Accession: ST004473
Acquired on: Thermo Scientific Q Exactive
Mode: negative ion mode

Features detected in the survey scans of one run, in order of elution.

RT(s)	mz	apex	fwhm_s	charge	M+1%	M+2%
420	385.482	3.0e5	39	-	-	-
420	692.672	3.0e5	17	-	-	-
420	553.991	2.9e5	10	-	-	-
420	480.658	2.8e5	16	-	-	-
420	543.493	2.7e5	18	-	-	-
420	428.986	2.7e5	20	-	-	-
420	542.495	2.6e5	17	-	-	-
420	677.000	2.5e5	23	-	-	-
420	326.488	2.5e5	18	-	-	-
420	300.985	2.5e5	14	-	-	-
420	481.323	2.5e5	23	-	-	-
420	380.490	2.4e5	27	-	-	-
420	598.493	2.4e5	20	-	-	-
420	624.995	2.4e5	20	-	-	-
420	946.010	2.3e5	11	1	45	42
420	785.670	2.2e5	17	-	-	-
420	802.671	2.2e5	24	-	-	-
420	406.991	2.1e5	17	-	-	-
420	658.667	2.1e5	10	-	-	-
420	730.003	2.1e5	11	1	56	-
420	496.328	2.1e5	8	-	-	-
420	554.657	2.1e5	14	-	-	-
420	277.478	2.1e5	26	-	-	-
420	944.013	2.1e5	65	1	63	-
420	518.655	2.0e5	17	3	101	-
420	594.500	2.0e5	18	-	-	-
420	459.994	1.9e5	21	-	-	-
420	360.977	1.9e5	14	-	-	-
420	766.670	1.8e5	36	-	-	-
420	568.997	1.8e5	23	-	-	-
420	730.670	1.8e5	13	3	66	-
420	873.342	1.8e5	13	-	-	-
420	172.098	1.7e5	19	-	-	-
420	586.664	1.7e5	7	-	-	-
420	409.321	1.7e5	36	-	-	-
420	640.334	1.7e5	23	-	-	-
420	333.477	1.7e5	24	-	-	-
420	425.657	1.6e5	23	-	-	-
420	800.675	1.6e5	13	-	-	-
420	800.009	1.5e5	10	-	-	-
420	571.992	1.5e5	16	-	-	-
420	479.326	1.4e5	21	-	-	-
420	606.329	1.4e5	16	-	-	-
420	803.337	1.4e5	11	-	-	-
420	606.995	1.4e5	16	-	-	-
420	871.344	1.4e5	9	-	-	-
420	875.338	1.4e5	13	-	-	-
420	588.661	1.4e5	27	-	-	-
420	835.012	1.4e5	24	3	152	-
420	429.651	1.3e5	7	-	-	-
420	834.012	1.3e5	43	-	-	-
420	643.661	1.3e5	23	-	-	-
420	765.340	1.3e5	17	-	-	-
420	768.002	1.2e5	16	-	-	-
420	926.345	1.2e5	14	-	-	-
420	440.482	1.2e5	19	-	-	-
420	675.669	1.2e5	20	3	75	-
420	876.006	1.2e5	8	-	-	-
420	486.496	1.2e5	11	-	-	-
420	927.676	1.2e5	10	-	-	-
420	502.319	1.2e5	10	-	-	-
420	178.950	1.2e5	27	-	-	-
420	925.679	1.2e5	14	-	-	-
420	768.667	1.1e5	10	-	-	-
420	644.328	1.1e5	11	-	-	-
420	365.247	1.0e5	101	-	-	-
420	925.014	9.9e4	10	-	-	-
420	804.668	9.7e4	7	-	-	-
420	483.320	9.3e4	34	-	-	-
420	836.510	9.3e4	10	-	-	-
420	411.318	9.2e4	44	-	-	-
420	201.967	9.0e4	34	-	-	-
420	465.652	8.6e4	21	-	-	-
420	928.342	8.6e4	13	-	-	-
420	129.940	8.6e4	17	-	-	-
420	787.666	8.0e4	26	-	-	-
420	691.340	7.9e4	23	-	-	-
420	495.662	7.6e4	23	-	-	-
420	942.681	7.5e4	57	3	173	-
420	729.006	7.5e4	21	3	141	-
420	194.976	7.0e4	33	-	-	-
420	483.986	6.9e4	11	-	-	-
420	180.947	6.8e4	11	-	-	-
420	978.016	6.6e4	30	-	-	-
420	732.999	5.5e4	24	-	-	-
420	183.999	5.2e4	28	-	-	-
421	438.485	3.9e5	24	-	-	-
421	838.673	3.4e5	43	3	81	-
421	783.007	3.2e5	27	1	61	-
421	783.672	3.0e5	23	-	-	-
421	597.495	2.9e5	14	-	-	-
421	784.338	2.7e5	21	-	-	-
421	274.483	2.2e5	13	-	-	-
421	481.989	2.2e5	30	-	-	-
421	413.981	2.1e5	16	-	-	-
421	359.979	2.1e5	43	-	-	-
421	625.994	2.1e5	11	1	36	-
421	569.995	2.1e5	37	-	-	-
421	501.654	2.1e5	27	-	-	-
421	482.654	2.0e5	21	-	-	-
421	405.993	2.0e5	24	-	-	-
421	766.005	2.0e5	30	-	-	-
421	545.490	1.9e5	18	1	52	-
421	458.996	1.8e5	27	-	-	-
421	697.997	1.8e5	23	-	-	-
421	164.012	1.8e5	8	-	-	-
421	678.997	1.7e5	6	-	-	-
421	307.974	1.7e5	59	-	-	-
421	874.007	1.6e5	13	-	-	-
421	942.015	1.4e5	14	1	94	-
421	927.010	1.4e5	11	-	-	-
421	804.002	1.4e5	16	-	-	-
421	567.998	1.3e5	10	-	-	-
421	291.210	1.3e5	10	-	-	-
421	572.990	1.3e5	23	-	-	-
421	698.662	1.1e5	11	-	-	-
421	386.481	1.1e5	30	-	-	-
421	764.673	1.1e5	34	-	-	-
421	329.982	9.9e4	14	-	-	-
421	141.973	9.8e4	26	-	-	-
421	980.679	9.8e4	39	-	-	-
421	196.973	9.7e4	49	-	-	-
421	733.998	9.5e4	24	-	-	-
421	356.483	9.5e4	26	-	-	-
421	330.980	9.4e4	16	-	-	-
421	231.953	7.2e4	26	-	-	-
421	704.500	7.2e4	8	-	-	-
421	756.505	6.6e4	8	-	-	-
421	567.000	5.9e4	8	-	-	-
423	145.070	4.2e5	11	-	-	-
423	105.019	3.2e5	13	-	-	-
423	112.999	2.6e5	16	-	-	-
423	129.019	2.5e5	13	-	-	-
423	203.042	2.3e5	8	-	-	-
423	201.113	1.6e5	13	-	-	-
423	193.070	1.5e5	14	-	-	-
423	787.001	1.5e5	26	-	-	-
423	215.129	1.0e5	11	-	-	-
423	137.083	1.0e5	11	-	-	-
423	138.067	1.0e5	11	-	-	-
423	319.241	9.7e4	11	-	-	-
423	600.491	8.2e4	63	-	-	-
423	192.067	7.5e4	16	-	-	-
423	146.046	7.1e4	9	-	-	-
423	105.030	6.2e4	7	-	-	-
424	329.093	3.3e5	11	-	-	-
424	130.051	2.2e5	16	-	-	-
424	126.031	2.1e5	42	-	-	-
424	165.078	2.0e5	17	-	-	-
424	127.015	1.7e5	48	-	-	-
424	185.082	1.6e5	32	-	-	-
424	121.033	1.4e5	43	-	-	-
424	129.050	1.2e5	21	-	-	-
424	157.051	1.2e5	19	-	-	-
424	125.097	1.0e5	11	-	-	-
424	197.958	9.2e4	18	-	-	-
424	757.504	8.7e4	8	-	-	-
424	88.998	8.6e4	19	-	-	-
424	156.030	6.7e4	11	-	-	-
426	144.067	2.4e5	16	-	-	-
426	98.025	2.3e5	40	-	-	-
426	163.040	1.5e5	14	-	-	-
426	146.867	1.4e5	11	-	-	-
426	137.024	1.3e5	49	-	-	-
426	200.932	1.3e5	13	-	-	-
426	198.935	9.2e4	11	-	-	-
426	120.049	8.6e4	7	-	-	-
426	143.035	6.9e4	21	-	-	-
426	170.082	6.2e4	14	-	-	-
426	162.056	6.0e4	11	-	-	-
426	271.228	4.6e4	22	-	-	-
427	96.922	4.0e5	20	-	-	-
427	198.954	3.6e5	28	-	-	-
427	179.038	2.6e5	6	-	-	-
427	157.087	1.7e5	219	-	-	-
427	144.870	1.4e5	13	-	-	-
427	171.066	1.4e5	27	-	-	-
427	126.056	1.0e5	19	-	-	-
427	128.072	9.8e4	16	-	-	-
427	110.025	6.2e4	36	-	-	-
427	149.047	5.5e4	46	-	-	-
427	112.015	4.3e4	26	-	-	-
427	127.034	4.3e4	16	-	-	-
427	132.886	4.2e4	6	-	-	-
428	135.045	3.4e5	84	-	-	-
428	158.061	2.8e5	32	-	-	-
428	74.024	2.5e5	42	-	-	-
428	171.103	2.3e5	193	-	-	-
428	218.093	2.1e5	51	-	-	-
428	152.035	2.1e5	121	-	-	-
428	279.233	1.9e5	90	-	-	-
428	118.969	1.7e5	42	-	-	-
428	143.071	1.6e5	96	-	-	-
428	128.892	1.5e5	10	-	-	-
428	130.889	1.3e5	10	-	-	-
428	252.942	1.2e5	11	-	-	-
428	220.971	9.9e4	17	-	-	-
428	282.252	9.7e4	57	-	-	-
428	118.051	9.7e4	36	-	-	-
428	115.004	8.8e4	13	-	-	-
428	335.125	7.6e4	11	-	-	-
428	199.097	7.4e4	16	-	-	-
428	112.040	7.1e4	23	-	-	-
428	213.186	6.5e4	122	-	-	-
428	128.045	6.4e4	120	-	-	-
428	76.031	6.0e4	32	-	-	-
428	192.958	5.6e4	14	-	-	-
428	125.036	5.1e4	153	-	-	-
428	254.939	4.8e4	7	-	-	-
428	100.004	4.3e4	115	-	-	-
428	76.039	3.9e4	38	-	-	-
430	106.041	3.4e5	6	-	-	-
430	258.921	3.0e5	14	-	-	-
430	162.842	2.8e5	12	-	-	-
430	164.839	2.8e5	10	-	-	-
430	130.957	2.8e5	13	-	-	-
430	287.034	2.4e5	7	-	-	-
430	227.202	2.4e5	187	-	-	-
430	276.978	2.1e5	7	-	-	-
430	312.908	2.0e5	13	-	-	-
430	128.999	1.5e5	20	-	-	-
430	108.045	1.5e5	16	-	-	-
430	93.035	1.4e5	52	-	-	-
430	276.932	1.3e5	17	-	-	-
430	132.954	1.2e5	20	-	-	-
430	130.996	1.1e5	21	-	-	-
430	323.011	1.1e5	7	-	-	-
430	269.212	1.1e5	46	-	-	-
430	329.923	1.0e5	10	-	-	-
430	166.835	9.9e4	10	-	-	-
430	164.838	9.3e4	13	-	-	-
430	248.973	9.3e4	118	-	-	-
430	122.025	9.3e4	10	-	-	-
430	233.045	9.2e4	10	-	-	-
430	215.010	9.1e4	51	-	-	-
430	159.905	9.1e4	4	-	-	-
430	205.047	8.5e4	9	-	-	-
430	257.925	8.4e4	9	-	-	-
430	300.968	8.2e4	7	-	-	-
430	141.092	8.0e4	80	-	-	-
430	314.906	7.2e4	13	-	-	-
430	149.024	7.0e4	41	-	-	-
430	278.975	7.0e4	7	-	-	-
430	118.030	6.9e4	27	-	-	-
430	136.040	6.9e4	39	-	-	-
430	159.103	6.8e4	20	-	-	-
430	360.121	6.4e4	6	-	-	-
430	102.056	6.2e4	60	-	-	-
430	145.041	6.0e4	33	-	-	-
430	167.997	5.9e4	7	-	-	-
430	286.038	5.8e4	6	-	-	-
430	160.040	5.6e4	16	-	-	-
430	365.012	5.5e4	7	-	-	-
430	168.136	5.4e4	12	-	-	-
430	80.965	5.2e4	9	-	-	-
430	145.087	5.0e4	30	-	-	-
430	311.912	4.9e4	9	-	-	-
430	199.134	4.8e4	98	-	-	-
430	168.832	4.5e4	7	-	-	-
430	222.968	4.5e4	12	-	-	-
430	227.023	4.3e4	9	-	-	-
430	171.056	4.1e4	16	-	-	-
430	275.935	4.0e4	7	-	-	-
430	418.326	3.9e4	52	-	-	-
430	148.044	3.9e4	32	-	-	-
430	107.036	3.8e4	22	-	-	-
430	115.041	3.7e4	39	-	-	-
430	241.030	3.7e4	7	-	-	-
431	236.045	3.5e5	10	-	-	-
431	173.004	3.4e5	13	-	-	-
431	154.062	2.9e5	38	-	-	-
431	98.967	2.6e5	26	-	-	-
431	135.895	2.5e5	22	-	-	-
431	146.025	2.4e5	17	-	-	-
431	148.040	2.1e5	65	-	-	-
431	152.884	2.0e5	14	-	-	-
431	150.887	2.0e5	16	-	-	-
431	220.031	1.8e5	12	-	-	-
431	144.045	1.7e5	51	-	-	-
431	187.039	1.6e5	13	-	-	-
431	223.029	1.4e5	7	-	-	-
431	210.842	1.3e5	12	-	-	-
431	132.900	1.3e5	16	-	-	-
431	175.001	1.2e5	12	-	-	-
431	329.082	1.2e5	6	-	-	-
431	225.026	1.1e5	9	-	-	-
431	71.014	1.1e5	124	-	-	-
431	137.036	9.6e4	27	-	-	-
431	188.023	9.6e4	10	-	-	-
431	134.036	9.5e4	65	-	-	-
431	94.030	8.9e4	39	-	-	-
431	192.030	8.9e4	13	-	-	-
431	209.934	8.6e4	17	-	-	-
431	137.892	8.4e4	19	-	-	-
431	86.025	7.5e4	55	-	-	-
431	166.836	7.2e4	10	-	-	-
431	165.837	6.9e4	13	-	-	-
431	154.881	6.7e4	16	-	-	-
431	194.046	6.7e4	12	-	-	-
431	207.047	6.4e4	14	-	-	-
431	137.987	5.8e4	9	-	-	-
431	120.045	5.3e4	22	-	-	-
431	111.009	4.8e4	38	-	-	-
431	126.904	4.6e4	22	-	-	-
431	188.035	4.1e4	22	-	-	-
431	189.036	4.1e4	13	-	-	-
431	168.030	3.9e4	52	-	-	-
431	110.976	3.8e4	6	-	-	-
431	231.062	3.7e4	28	-	-	-
433	210.932	4.0e5	17	-	-	-
433	138.020	3.9e5	75	-	-	-
433	199.170	2.9e5	355	-	-	-
433	205.050	2.0e5	19	-	-	-
433	270.798	1.4e5	14	-	-	-
433	162.020	9.7e4	92	-	-	-
433	74.962	9.3e4	62	-	-	-
433	127.040	8.4e4	128	-	-	-
433	250.145	7.3e4	118	-	-	-
433	89.035	4.7e4	38	-	-	-
433	189.861	4.6e4	9	-	-	-
433	304.872	4.4e4	10	-	-	-
433	328.757	4.4e4	12	-	-	-
433	107.050	4.4e4	41	-	-	-
433	244.916	4.1e4	10	-	-	-
433	253.033	4.1e4	20	-	-	-
433	215.092	3.7e4	25	-	-	-
434	284.268	2.5e5	61	-	-	-
434	268.801	2.3e5	13	-	-	-
434	250.982	2.1e5	16	-	-	-
434	266.804	1.5e5	14	-	-	-
434	252.979	8.8e4	13	-	-	-
434	95.025	7.3e4	124	-	-	-
434	213.052	6.5e4	23	-	-	-
434	390.295	5.4e4	86	-	-	-
434	246.913	5.4e4	9	-	-	-
434	265.061	4.5e4	10	-	-	-
434	228.026	4.4e4	29	-	-	-
434	134.025	3.7e4	112	-	-	-
436	243.082	3.4e5	36	-	-	-
436	265.075	1.4e5	170	-	-	-
436	263.063	1.3e5	12	-	-	-
436	272.795	5.2e4	12	-	-	-
436	135.031	5.1e4	39	-	-	-
436	165.050	4.3e4	77	-	-	-
436	165.056	3.7e4	39	-	-	-
437	74.024	2.6e5	38	-	-	-
437	176.983	9.2e4	9	-	-	-
437	94.005	9.2e4	118	-	-	-
437	114.020	6.8e4	121	-	-	-
437	182.057	6.7e4	35	-	-	-
437	263.097	4.5e4	33	-	-	-
437	196.073	4.5e4	114	-	-	-
437	165.019	4.1e4	90	-	-	-
439	76.970	3.1e5	81	-	-	-
439	122.025	7.5e4	118	-	-	-
440	112.986	2.9e5	122	-	-	-
440	89.043	1.4e5	38	-	-	-
440	79.939	8.3e4	12	-	-	-
440	232.925	6.4e4	26	-	-	-
440	95.010	5.3e4	13	-	-	-
440	152.939	3.8e4	28	-	-	-
441	171.139	3.2e5	378	-	-	-
441	243.062	2.5e5	9	-	-	-
441	389.291	2.1e5	135	-	-	-
441	235.072	1.9e5	10	-	-	-
441	111.020	1.7e5	236	-	-	-
441	306.058	1.2e5	9	-	-	-
441	156.998	8.4e4	115	-	-	-
441	82.030	7.4e4	121	-	-	-
441	250.835	5.9e4	17	-	-	-
441	286.912	5.9e4	22	-	-	-
441	258.848	5.1e4	23	-	-	-
441	156.005	5.0e4	118	-	-	-
441	183.069	4.0e4	43	-	-	-
441	151.063	4.0e4	30	-	-	-
441	248.838	3.9e4	19	-	-	-
441	192.876	3.6e4	20	-	-	-
443	119.947	3.7e5	64	-	-	-
443	129.092	2.5e5	151	-	-	-
443	98.061	1.7e5	13	-	-	-
443	86.000	1.5e5	120	-	-	-
443	235.954	1.1e5	65	-	-	-
443	321.103	5.2e4	7	-	-	-
444	121.944	1.3e5	64	-	-	-
444	140.964	1.2e5	19	-	-	-
444	176.983	1.2e5	7	-	-	-
444	132.921	4.4e4	28	-	-	-
446	94.951	5.9e4	29	-	-	-
447	246.056	3.5e5	44	-	-	-
447	96.977	1.3e5	86	-	-	-
447	261.067	9.0e4	29	-	-	-
447	256.851	6.4e4	25	-	-	-
447	326.111	6.3e4	16	-	-	-
447	302.066	6.0e4	9	-	-	-
449	159.066	1.0e5	26	-	-	-
449	200.889	7.2e4	35	-	-	-
450	130.061	1.1e5	117	-	-	-
452	198.892	1.1e5	38	-	-	-
452	136.991	6.4e4	141	-	-	-
452	76.959	3.9e4	58	-	-	-
